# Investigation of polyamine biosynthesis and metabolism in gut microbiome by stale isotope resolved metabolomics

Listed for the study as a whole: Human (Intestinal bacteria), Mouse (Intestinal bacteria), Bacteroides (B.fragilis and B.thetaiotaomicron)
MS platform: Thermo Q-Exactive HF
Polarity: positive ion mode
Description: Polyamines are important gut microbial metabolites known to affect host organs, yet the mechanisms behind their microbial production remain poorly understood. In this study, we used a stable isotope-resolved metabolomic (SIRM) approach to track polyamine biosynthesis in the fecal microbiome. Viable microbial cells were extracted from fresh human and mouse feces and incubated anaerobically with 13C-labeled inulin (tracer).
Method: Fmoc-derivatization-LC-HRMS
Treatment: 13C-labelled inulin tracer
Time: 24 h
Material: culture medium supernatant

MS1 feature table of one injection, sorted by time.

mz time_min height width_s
307.1494 3.83 4.6e5 6
262.0916 3.84 6.1e5 6
136.0214 3.84 1.7e6 4
130.1541 3.85 6.0e5 6
101.0964 3.86 1.5e6 4
139.1115 3.87 1.4e6 2
115.0391 3.88 5.5e5 6
136.0214 3.88 1.7e6 2
149.0447 3.88 6.3e5 8
261.1593 3.89 4.3e5 5
113.0962 3.90 5.6e5 19
139.1115 3.90 1.5e6 5
292.1569 3.91 6.6e5 6
130.1226 3.91 5.6e5 4
102.1280 3.91 1.5e6 14
130.1541 3.91 6.9e5 12
211.1354 3.91 6.0e5 5
243.1124 3.91 4.9e5 6
136.0214 3.92 1.7e6 1
211.1334 3.92 6.8e5 6
183.1126 3.92 1.3e6 6
212.1412 3.92 6.2e5 5
233.1256 3.92 4.8e5 5
183.1490 3.93 4.6e5 5
130.1225 3.94 6.4e5 3
155.1176 3.94 4.7e5 6
158.9618 3.94 4.6e5 2
294.1726 3.95 1.6e6 5
276.1620 3.95 4.6e5 5
195.1126 3.96 6.3e5 6
293.1691 3.96 4.3e5 6
101.0964 3.97 1.4e6 2
121.1012 3.98 8.5e5 38
148.0391 3.98 6.5e5 9
136.0214 3.99 1.9e6 14
476.3059 3.99 9.4e5 4
114.0915 3.99 2.8e6 19
80.0500 3.99 1.1e6 36
150.0265 3.99 9.9e5 64
128.1070 3.99 9.5e5 7
135.1167 4.00 1.3e6 3
332.8710 4.00 7.0e5 7
130.1226 4.00 5.8e5 4
81.0704 4.00 2.3e6 7
426.2016 4.01 4.6e5 8
123.0441 4.02 6.9e5 18
149.0448 4.02 5.9e5 12
79.0548 4.03 1.9e6 4
91.0394 4.03 1.8e6 13
178.0860 4.03 7.6e5 6
79.0549 4.04 1.7e6 3
214.9939 4.04 1.3e6 6
235.0193 4.04 9.1e5 5
199.1438 4.04 6.8e5 5
130.1545 4.04 5.9e5 5
170.1173 4.05 5.6e5 6
80.0500 4.06 1.1e6 13
130.1543 4.06 6.7e5 14
143.0394 4.06 6.5e5 52
130.1225 4.06 6.2e5 3
238.1069 4.07 1.5e6 5
101.0964 4.07 1.5e6 2
220.0965 4.07 7.5e5 5
312.1492 4.07 5.8e5 6
176.0703 4.07 4.7e5 6
146.0599 4.07 4.5e5 6
228.0176 4.07 9.8e5 5
150.0040 4.07 8.6e5 5
273.0576 4.07 7.9e5 5
212.0139 4.07 7.7e5 5
115.0391 4.08 9.5e5 6
130.0079 4.08 8.2e5 29
148.0391 4.08 1.6e6 8
230.0244 4.08 1.6e6 6
152.0107 4.08 1.3e6 6
224.0735 4.09 1.8e6 6
271.0508 4.09 1.0e6 5
121.1012 4.09 8.0e5 35
288.1800 4.09 5.4e5 5
139.1115 4.10 1.5e6 9
101.0964 4.11 1.6e6 4
233.1255 4.11 5.4e5 2
252.0062 4.11 5.1e5 1
102.1280 4.12 1.5e6 30
130.1540 4.12 6.6e5 7
277.1542 4.13 1.1e6 6
520.3321 4.14 5.9e5 6
101.0963 4.14 1.5e6 2
215.9780 4.14 4.8e5 9
231.1158 4.15 9.7e5 5
102.0916 4.15 7.6e5 46
79.0548 4.16 2.0e6 19
135.1167 4.16 1.3e6 41
213.1593 4.16 1.0e6 7
183.1126 4.16 6.0e5 5
334.1773 4.16 5.6e5 5
357.2139 4.17 2.7e6 5
81.0704 4.18 2.4e6 8
130.1543 4.18 6.1e5 8
91.0394 4.19 1.9e6 7
